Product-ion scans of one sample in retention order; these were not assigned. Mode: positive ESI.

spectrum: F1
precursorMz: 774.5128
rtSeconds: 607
# ProductMz | Relative
55.9414 | 9
77.1000 | 11
96.9232 | 10
109.0669 | 9
112.8820 | 12
146.9826 | 9
167.9854 | 14
182.0173 | 9
184.0719 | 27
184.1394 | 9
185.0793 | 11
195.0013 | 10
262.1831 | 10
264.2600 | 11
311.1842 | 9
334.1619 | 9
345.1266 | 9
363.2886 | 9
400.2444 | 9
404.3606 | 9
495.2672 | 10
516.4763 | 9
572.3953 | 12
614.9380 | 10
618.0525 | 10
632.5651 | 12
633.5724 | 12
694.0005 | 10
702.4363 | 9
712.6253 | 9
713.3896 | 9
714.6036 | 10
716.5416 | 11
771.5333 | 11
772.4958 | 25
774.5169 | 100

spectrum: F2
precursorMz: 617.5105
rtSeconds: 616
# ProductMz | Relative
87.0432 | 42
95.0863 | 47
109.1059 | 49
147.1172 | 55
190.1075 | 49
199.9901 | 39
204.1893 | 37
249.1078 | 41
255.1586 | 42
262.2504 | 41
264.2622 | 100
287.1884 | 42
313.2685 | 40
331.9484 | 53
335.2378 | 46
339.2900 | 46
345.2156 | 64
355.2811 | 37
359.3015 | 51
362.3034 | 37
382.3196 | 38
384.3240 | 43
393.9697 | 59
397.8148 | 44
413.9748 | 37
455.9670 | 45
468.8848 | 47
475.9827 | 40
503.3474 | 37
506.9019 | 37
522.4055 | 45
538.4471 | 45
540.0041 | 80
550.4182 | 48
615.4644 | 44
615.5670 | 65

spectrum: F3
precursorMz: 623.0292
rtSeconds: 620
# ProductMz | Relative
82.0718 | 17
119.0898 | 18
178.0323 | 19
243.1546 | 16
264.1326 | 18
264.2675 | 100
265.2692 | 35
266.2864 | 27
283.2708 | 16
287.9742 | 16
309.9576 | 23
311.9405 | 18
327.3326 | 16
331.9487 | 19
338.3440 | 17
371.9819 | 15
385.3460 | 19
391.9737 | 23
393.9662 | 24
455.9853 | 23
498.2792 | 16
504.1135 | 17
511.2772 | 34
512.2640 | 18
540.0059 | 66
540.1094 | 16
541.0102 | 29
543.0469 | 18
558.0068 | 67
561.5318 | 18
567.3231 | 26
568.3505 | 16
619.3673 | 34
620.3693 | 20
620.4369 | 32
623.0345 | 75

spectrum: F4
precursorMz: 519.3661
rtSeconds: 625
# ProductMz | Relative
107.0848 | 13
129.0676 | 12
156.1166 | 11
163.1155 | 10
164.0715 | 12
166.0856 | 16
175.0689 | 10
183.0672 | 11
206.1599 | 10
207.1744 | 13
223.1506 | 10
224.1494 | 10
238.1476 | 10
246.1552 | 11
251.0451 | 19
251.1863 | 10
264.2690 | 13
278.1022 | 12
295.1138 | 13
307.1080 | 15
308.1131 | 9
309.0939 | 11
313.1541 | 10
333.3120 | 12
364.1743 | 17
366.1925 | 12
407.2371 | 35
407.6767 | 10
408.2372 | 10
466.2848 | 13
469.3503 | 11
502.4934 | 12
516.3597 | 19
517.3285 | 17
517.4625 | 10
519.3632 | 100

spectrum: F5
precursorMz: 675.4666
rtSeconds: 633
# ProductMz | Relative
83.0907 | 30
96.0795 | 24
108.0848 | 30
159.1414 | 28
173.1515 | 20
181.7999 | 28
203.1258 | 23
242.2841 | 31
264.2617 | 36
271.2596 | 20
293.3049 | 21
391.3002 | 21
393.3358 | 21
411.2123 | 22
416.3233 | 20
434.3899 | 22
436.3643 | 26
445.1658 | 20
453.1788 | 21
465.4052 | 24
519.6745 | 22
533.4407 | 26
567.3950 | 26
577.4936 | 22
578.5031 | 22
590.9816 | 37
594.9945 | 22
617.5074 | 58
618.5198 | 25
656.5729 | 22
658.6476 | 28
660.6848 | 20
661.5486 | 20
669.7184 | 20
672.1745 | 25
673.5037 | 100

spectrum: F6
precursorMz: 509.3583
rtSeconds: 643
# ProductMz | Relative
86.0963 | 19
109.1019 | 15
121.0983 | 11
138.1562 | 16
140.9223 | 11
142.1189 | 13
189.0238 | 11
196.8876 | 13
204.1355 | 13
213.1364 | 14
228.9725 | 13
245.1922 | 17
256.2640 | 25
259.7901 | 13
264.2725 | 16
282.2835 | 12
283.1737 | 12
299.2996 | 12
315.8225 | 13
318.7951 | 13
340.9546 | 14
356.1961 | 11
360.2632 | 13
365.1203 | 12
381.3138 | 14
391.2214 | 12
397.2322 | 31
398.2338 | 12
420.4338 | 13
449.3948 | 12
451.7789 | 14
469.3214 | 13
469.3888 | 14
489.4176 | 15
489.8025 | 12
509.3587 | 100

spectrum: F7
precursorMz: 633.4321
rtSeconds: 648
# ProductMz | Relative
81.0682 | 10
89.0597 | 12
91.0613 | 13
117.0938 | 11
129.1692 | 13
151.1103 | 12
152.0820 | 10
153.1306 | 12
169.0458 | 12
179.1028 | 12
197.0735 | 10
231.0950 | 10
241.0774 | 9
243.0678 | 10
251.2366 | 14
261.1633 | 12
262.2632 | 9
276.2032 | 10
282.2759 | 18
297.1350 | 12
336.1231 | 10
342.2957 | 10
405.3120 | 10
412.1923 | 12
419.2364 | 13
452.0453 | 10
512.3457 | 11
521.3105 | 38
522.3052 | 21
523.3214 | 14
527.3655 | 10
529.2754 | 12
605.4846 | 11
631.0971 | 9
631.4084 | 18
633.4300 | 100

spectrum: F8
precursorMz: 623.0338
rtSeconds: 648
# ProductMz | Relative
82.0664 | 29
87.0414 | 26
109.0998 | 24
255.3176 | 28
260.0947 | 20
262.2541 | 21
264.2674 | 100
265.2714 | 51
282.2729 | 27
282.3014 | 19
283.2694 | 24
288.9296 | 19
307.0109 | 19
321.1759 | 24
331.1270 | 22
333.9509 | 19
335.2253 | 20
338.3378 | 19
339.3452 | 20
394.9735 | 20
411.2767 | 22
415.9645 | 20
416.9561 | 20
442.2639 | 20
455.9844 | 20
457.9816 | 19
475.9892 | 19
540.0078 | 85
551.3238 | 22
553.2766 | 19
619.3591 | 23
619.5004 | 25
620.3710 | 45
620.4544 | 23
621.4069 | 22
623.0323 | 77

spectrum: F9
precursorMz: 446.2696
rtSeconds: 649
# ProductMz | Relative
81.0681 | 14
89.9755 | 13
95.0824 | 10
108.0805 | 13
120.0433 | 14
121.0457 | 8
124.0117 | 13
132.0473 | 10
147.1292 | 12
149.0184 | 11
163.0214 | 10
171.1117 | 11
185.1140 | 12
188.0547 | 10
190.0329 | 100
191.0324 | 9
192.0269 | 18
208.1538 | 8
209.0438 | 15
210.0574 | 23
210.0830 | 16
244.8591 | 10
245.1111 | 9
258.1041 | 6
262.2564 | 5
301.1627 | 6
341.1962 | 21
343.2559 | 7
357.1944 | 10
375.8252 | 8
399.2265 | 7
400.2475 | 11
401.2357 | 6
443.3214 | 9
444.1298 | 10
444.2890 | 10

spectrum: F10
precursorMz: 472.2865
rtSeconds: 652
# ProductMz | Relative
91.0192 | 9
107.0989 | 12
114.1056 | 10
120.0448 | 23
135.1096 | 12
145.0627 | 11
163.0160 | 11
190.0303 | 100
191.0373 | 16
192.0450 | 11
193.0318 | 10
210.0573 | 22
231.0581 | 8
234.1779 | 6
251.0406 | 11
330.1682 | 10
341.1262 | 11
343.2148 | 10
369.3477 | 11
425.3014 | 9
426.2938 | 8
427.2959 | 12
433.3245 | 6
436.3048 | 10
437.2728 | 9
453.1567 | 9
454.2825 | 8
455.2679 | 11
468.2599 | 13
469.3273 | 9
470.3097 | 8
470.4864 | 7

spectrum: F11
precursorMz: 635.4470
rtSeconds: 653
# ProductMz | Relative
109.0975 | 11
121.0995 | 13
133.1001 | 15
141.1298 | 16
203.0658 | 10
237.2115 | 13
241.0447 | 11
250.2572 | 13
255.1520 | 12
264.2651 | 21
276.2270 | 15
280.2638 | 12
292.1989 | 11
310.2125 | 14
311.2883 | 10
351.2679 | 11
353.1220 | 10
357.1678 | 11
368.3745 | 12
372.1729 | 12
421.1263 | 10
448.2360 | 15
521.3051 | 22
522.3101 | 13
523.3203 | 30
577.3713 | 11
591.3718 | 12
610.4338 | 12
614.6008 | 11
619.5684 | 12
632.5299 | 11
632.5875 | 16
632.6047 | 17
633.4279 | 100
633.5376 | 15
635.4464 | 90

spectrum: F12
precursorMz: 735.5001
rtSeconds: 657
# ProductMz | Relative
117.0854 | 14
120.9628 | 12
142.9877 | 13
164.0074 | 26
177.0869 | 11
184.0746 | 100
186.0785 | 13
193.0824 | 12
195.1261 | 13
209.0586 | 18
221.0414 | 12
257.1028 | 20
279.1609 | 12
313.1870 | 12
336.1744 | 13
368.2230 | 21
393.2533 | 12
415.2268 | 14
417.3423 | 13
436.2774 | 18
493.3223 | 15
563.3473 | 18
591.5465 | 31
592.3600 | 12
592.5338 | 12
609.3654 | 12
615.4823 | 13
616.4926 | 13
617.5231 | 20
623.3809 | 19
674.4662 | 17
690.6736 | 12
731.5190 | 25
732.6096 | 12
733.4904 | 46
735.4904 | 99

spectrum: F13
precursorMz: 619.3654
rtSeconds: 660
# ProductMz | Relative
96.0872 | 30
134.8766 | 20
188.1638 | 20
231.1160 | 19
263.0715 | 33
264.2680 | 79
265.2685 | 20
266.9483 | 24
294.3097 | 31
331.9595 | 22
344.3048 | 29
348.2125 | 27
362.2990 | 38
366.2947 | 32
370.3921 | 25
380.3124 | 33
409.2430 | 22
415.9700 | 40
416.1686 | 24
449.2934 | 22
453.3517 | 26
477.9762 | 45
498.2787 | 24
539.9999 | 50
551.9815 | 20
557.4171 | 22
558.0239 | 25
559.5028 | 21
573.7643 | 26
615.5873 | 23
616.4455 | 22
616.5929 | 23
616.9346 | 21
617.4633 | 23
617.5295 | 26
619.3672 | 100

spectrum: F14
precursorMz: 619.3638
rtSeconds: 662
# ProductMz | Relative
82.0627 | 25
121.1047 | 22
153.0960 | 19
184.0715 | 21
186.9604 | 22
219.2095 | 29
243.1668 | 22
262.0569 | 23
264.2661 | 46
266.2732 | 26
282.2767 | 25
285.9500 | 23
288.9394 | 20
289.9405 | 21
290.9331 | 25
298.0798 | 20
314.1817 | 20
335.2159 | 19
336.3305 | 22
351.9653 | 23
363.1703 | 21
369.2529 | 19
380.3064 | 36
415.9659 | 25
457.9939 | 20
475.9854 | 25
477.9905 | 52
540.0027 | 31
540.0718 | 24
561.3287 | 24
575.3486 | 27
616.5673 | 30
617.3691 | 19
617.5204 | 20
617.6000 | 21
619.3720 | 100

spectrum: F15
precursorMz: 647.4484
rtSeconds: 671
# ProductMz | Relative
125.1278 | 8
167.0692 | 8
190.1213 | 7
211.0612 | 19
212.2290 | 10
213.0725 | 23
222.9960 | 9
242.2874 | 9
252.2699 | 14
262.2526 | 22
264.2696 | 97
265.1975 | 8
265.2763 | 25
280.2698 | 14
282.2802 | 29
283.2834 | 8
305.1918 | 8
363.1800 | 12
369.3792 | 10
390.2940 | 8
394.2981 | 10
425.2080 | 10
469.3156 | 9
475.2970 | 10
476.3162 | 10
480.3175 | 8
535.3268 | 13
536.3260 | 13
537.3389 | 9
558.4363 | 8
587.4286 | 22
589.4417 | 16
604.6923 | 8
628.6010 | 9
630.6050 | 11
647.4489 | 100

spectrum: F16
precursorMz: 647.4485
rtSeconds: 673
# ProductMz | Relative
166.0995 | 8
167.0717 | 7
179.1082 | 7
196.0657 | 9
211.0590 | 29
213.0751 | 42
217.1280 | 8
243.8495 | 8
262.2450 | 9
264.2676 | 69
265.2711 | 19
276.0474 | 7
282.2773 | 16
349.3638 | 8
350.1668 | 9
362.1676 | 8
363.1808 | 10
418.2318 | 7
423.2061 | 8
474.2988 | 14
475.3008 | 17
475.3921 | 8
535.3264 | 21
536.3328 | 23
537.3389 | 8
587.4288 | 24
588.4309 | 9
589.4431 | 9
590.4453 | 8
611.5898 | 12
616.9255 | 7
630.6329 | 8
632.6563 | 8
633.6266 | 8
645.5477 | 12
647.4451 | 100

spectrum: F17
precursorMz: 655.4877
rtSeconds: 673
# ProductMz | Relative
81.0682 | 17
123.0376 | 12
163.1511 | 13
176.1515 | 11
197.0830 | 13
221.0797 | 11
249.0830 | 14
255.2256 | 14
261.2180 | 13
265.2734 | 16
280.2978 | 15
285.2852 | 15
309.2072 | 17
317.2197 | 12
319.2186 | 21
332.2241 | 11
336.2690 | 20
353.2835 | 12
359.2492 | 12
362.2924 | 13
371.2232 | 14
399.3273 | 12
407.2914 | 12
447.3662 | 16
477.3191 | 17
544.3542 | 14
545.3704 | 19
588.5276 | 15
589.5376 | 14
596.3724 | 11
604.4678 | 12
636.4219 | 13
639.6153 | 13
653.4657 | 16
653.5255 | 12
655.4861 | 100

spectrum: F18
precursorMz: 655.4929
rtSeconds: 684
# ProductMz | Relative
87.0415 | 18
111.1212 | 18
122.1090 | 21
149.0989 | 15
173.1543 | 14
179.0679 | 20
192.1360 | 34
193.1459 | 19
209.0846 | 17
220.1322 | 14
225.0750 | 23
227.0878 | 14
237.1083 | 14
264.1202 | 85
265.1242 | 24
280.1151 | 17
282.1291 | 34
313.2741 | 21
315.2157 | 15
317.2090 | 23
318.2192 | 16
323.1495 | 14
383.2851 | 14
401.4041 | 14
403.3060 | 14
407.2759 | 15
416.2326 | 22
425.4916 | 15
432.2325 | 25
434.2513 | 27
437.8110 | 16
544.3735 | 18
546.3840 | 67
580.4944 | 16
588.5300 | 25
655.4912 | 100

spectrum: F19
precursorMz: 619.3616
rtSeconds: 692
# ProductMz | Relative
131.9558 | 20
153.0466 | 18
165.1575 | 16
178.1618 | 18
191.9590 | 16
193.1258 | 20
227.9264 | 19
261.9471 | 14
262.2509 | 28
264.2671 | 77
266.0911 | 17
282.2840 | 26
290.9326 | 17
331.2058 | 14
341.3062 | 14
358.9355 | 16
380.3135 | 20
395.9054 | 14
413.9794 | 18
420.2535 | 16
477.9799 | 16
481.7508 | 15
490.3316 | 15
497.3376 | 22
539.9866 | 15
540.0102 | 18
559.0291 | 14
560.4145 | 16
560.5227 | 14
578.4010 | 17
597.3468 | 16
616.5781 | 18
617.2595 | 16
617.3385 | 19
617.5311 | 25
619.3679 | 100

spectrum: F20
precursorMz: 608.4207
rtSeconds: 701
# ProductMz | Relative
153.1297 | 8
161.1087 | 15
183.0272 | 12
195.1403 | 8
205.0999 | 10
260.1594 | 9
262.2573 | 10
264.2683 | 9
266.2870 | 10
272.1644 | 14
282.2807 | 8
283.2580 | 20
297.2816 | 10
314.2849 | 15
319.0427 | 9
325.3582 | 10
335.2606 | 11
353.3065 | 11
354.3236 | 11
365.2959 | 12
375.0484 | 10
376.1117 | 11
416.4174 | 8
422.1811 | 8
426.2795 | 8
431.8341 | 9
450.9987 | 10
525.3007 | 12
560.3089 | 8
579.5517 | 9
588.9017 | 8
605.3771 | 8
605.4712 | 11
606.3960 | 9
606.6946 | 9
608.4221 | 100

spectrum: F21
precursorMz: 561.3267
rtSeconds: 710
# ProductMz | Relative
105.0012 | 15
114.9956 | 6
159.1217 | 14
171.0136 | 12
248.2310 | 7
254.9818 | 12
264.2863 | 11
280.2619 | 17
282.2785 | 23
282.3156 | 14
283.1713 | 12
298.3212 | 10
309.3044 | 9
310.3051 | 11
365.0113 | 18
382.1345 | 14
397.3011 | 9
423.1745 | 14
445.3683 | 9
450.2901 | 12
463.2475 | 13
471.3346 | 10
503.2884 | 10
512.8422 | 7
513.3690 | 10
515.3708 | 12
531.3873 | 9
532.8821 | 10
558.4099 | 7
558.4522 | 9
558.5301 | 8
559.3810 | 66
559.4673 | 10
559.5177 | 49
559.5755 | 10
561.3257 | 100

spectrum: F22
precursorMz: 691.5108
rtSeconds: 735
# ProductMz | Relative
123.1124 | 6
145.0869 | 5
175.1318 | 6
195.0674 | 8
233.1725 | 8
240.2309 | 7
264.2787 | 6
265.2685 | 9
283.3341 | 9
309.2647 | 6
339.2972 | 6
433.1763 | 8
465.2638 | 8
467.2583 | 11
480.3041 | 8
508.2767 | 7
538.5914 | 7
539.5900 | 9
549.4910 | 19
549.5417 | 6
551.4890 | 10
552.4814 | 6
552.5140 | 5
570.3222 | 6
574.6075 | 8
577.3775 | 12
579.3766 | 8
620.5288 | 6
673.4678 | 5
686.3846 | 6
687.5465 | 5
688.6324 | 6
689.4440 | 14
689.4929 | 33
689.5468 | 6
691.5104 | 100

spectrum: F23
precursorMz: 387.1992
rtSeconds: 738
# ProductMz | Relative
80.9486 | 21
126.8709 | 16
181.9451 | 13
205.0146 | 22
226.2202 | 17
241.1014 | 12
258.2137 | 27
269.2439 | 12
283.1533 | 36
295.1911 | 5
297.2715 | 10
301.1259 | 11
324.3260 | 16
341.1938 | 36
341.2272 | 18
344.3187 | 9
384.2868 | 14
385.2596 | 18
385.3275 | 14
387.1979 | 100

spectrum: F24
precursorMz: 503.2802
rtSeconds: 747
# ProductMz | Relative
119.0158 | 7
168.0802 | 10
220.0135 | 13
228.9661 | 8
241.1003 | 11
291.2855 | 8
325.1024 | 6
333.1842 | 6
341.3285 | 15
383.2759 | 9
399.2426 | 14
400.2406 | 8
402.2514 | 6
422.9926 | 8
443.3338 | 8
457.2741 | 15
458.2781 | 14
459.2578 | 8
500.3570 | 7
501.4426 | 9
503.2773 | 100

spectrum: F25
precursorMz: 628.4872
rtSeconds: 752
# ProductMz | Relative
142.1305 | 7
185.1301 | 11
214.1065 | 8
231.0886 | 9
255.1139 | 8
264.2688 | 9
274.2107 | 6
284.2615 | 6
290.3127 | 6
298.2649 | 9
338.2651 | 6
341.3615 | 6
403.8997 | 6
440.2253 | 8
462.1079 | 6
528.2413 | 9
546.5861 | 7
549.8907 | 5
560.4993 | 100
560.5984 | 9
561.5015 | 28
561.5778 | 6
562.4970 | 11
564.1481 | 8
564.6203 | 6
564.8896 | 6
564.9510 | 6
568.3296 | 6
569.4296 | 7
573.8781 | 11
585.3928 | 6
625.3313 | 6
625.5677 | 6
626.3607 | 6
626.4342 | 8
626.6179 | 8

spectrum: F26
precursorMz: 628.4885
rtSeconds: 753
# ProductMz | Relative
124.9370 | 9
137.1303 | 12
198.1871 | 6
226.9561 | 8
264.2181 | 8
281.0575 | 8
310.2172 | 6
311.3106 | 8
313.2778 | 13
319.9593 | 8
340.3499 | 6
355.3121 | 9
375.2948 | 10
461.0036 | 10
479.3389 | 5
509.4572 | 10
518.3399 | 7
544.4386 | 7
554.7936 | 10
558.3249 | 6
560.5040 | 100
560.5820 | 7
560.6947 | 8
561.5052 | 54
562.5070 | 19
563.4880 | 8
576.5073 | 6
585.4864 | 8
586.9736 | 7
587.1807 | 10
590.5815 | 7
614.5490 | 8
625.3735 | 6
625.4083 | 7
625.5475 | 7
626.6219 | 10

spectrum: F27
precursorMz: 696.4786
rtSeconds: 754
# ProductMz | Relative
80.9521 | 10
87.0431 | 12
139.0763 | 9
145.0895 | 11
156.1367 | 13
161.0154 | 10
167.0156 | 9
184.0748 | 11
201.7939 | 10
204.1334 | 10
227.0786 | 9
242.2880 | 10
264.2763 | 9
315.8091 | 9
418.2610 | 10
436.4937 | 9
451.3786 | 9
465.0072 | 9
475.9676 | 8
481.1467 | 15
538.6146 | 10
539.6063 | 10
540.6002 | 8
551.4836 | 9
560.4989 | 100
561.5066 | 45
562.5082 | 14
573.3710 | 9
597.4807 | 11
631.3930 | 9
639.4924 | 11
653.0032 | 10
692.5092 | 9
693.4703 | 9
694.6142 | 8
694.6661 | 12

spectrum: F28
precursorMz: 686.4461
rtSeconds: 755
# ProductMz | Relative
48.9988 | 13
167.0664 | 11
181.9470 | 11
205.0992 | 9
220.0608 | 11
239.0460 | 11
241.0663 | 12
265.2846 | 14
276.2319 | 11
279.2267 | 9
286.1348 | 17
302.2192 | 10
337.2716 | 11
355.0673 | 12
400.2646 | 14
411.3003 | 14
428.2668 | 15
434.3477 | 9
446.9703 | 10
459.2879 | 9
470.2758 | 12
532.3248 | 10
544.6454 | 11
547.4725 | 11
560.5000 | 100
561.5057 | 30
562.5070 | 13
577.3851 | 9
619.5286 | 13
627.8992 | 14
642.4678 | 12
645.1915 | 9
648.3866 | 10
649.0499 | 11
682.5723 | 9
686.4430 | 14

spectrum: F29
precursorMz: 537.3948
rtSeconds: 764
# ProductMz | Relative
91.0050 | 1
93.0713 | 1
95.0824 | 1
105.8784 | 1
107.0825 | 1
205.2271 | 1
231.2154 | 1
252.2662 | 5
253.2705 | 1
256.2677 | 1
263.2518 | 1
264.2677 | 39
265.2730 | 6
281.2936 | 1
282.2785 | 11
283.2832 | 3
292.2939 | 1
299.3069 | 1
369.2064 | 2
434.0119 | 1
484.3855 | 1
514.7365 | 1
520.5137 | 1
532.0858 | 1
535.3159 | 1
537.3939 | 100

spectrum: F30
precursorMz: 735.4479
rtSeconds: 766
# ProductMz | Relative
120.9647 | 8
128.1476 | 12
164.0028 | 13
176.1275 | 13
182.0194 | 10
183.0669 | 13
184.0737 | 38
218.9122 | 15
221.1562 | 13
233.1694 | 16
267.2243 | 10
280.2574 | 10
284.1611 | 11
321.3144 | 13
371.2379 | 19
406.3085 | 10
452.2856 | 15
453.3600 | 9
535.3607 | 17
537.4279 | 16
538.3223 | 10
575.5026 | 13
590.5264 | 10
593.5397 | 16
595.4154 | 10
604.3934 | 12
664.5521 | 12
689.4343 | 15
690.4317 | 9
690.5884 | 14
697.4958 | 11
703.5938 | 11
704.4588 | 16
719.5012 | 11
733.6359 | 15
735.4468 | 100

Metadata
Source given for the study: Homo sapiens
Acquired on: maXis
Preparation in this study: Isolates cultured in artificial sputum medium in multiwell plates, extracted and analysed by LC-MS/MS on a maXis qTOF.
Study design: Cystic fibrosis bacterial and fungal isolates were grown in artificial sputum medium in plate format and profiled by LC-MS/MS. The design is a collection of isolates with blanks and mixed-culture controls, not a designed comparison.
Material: culture
Medium: artificial sputum medium
Title: CF Strains ASM Media
Repository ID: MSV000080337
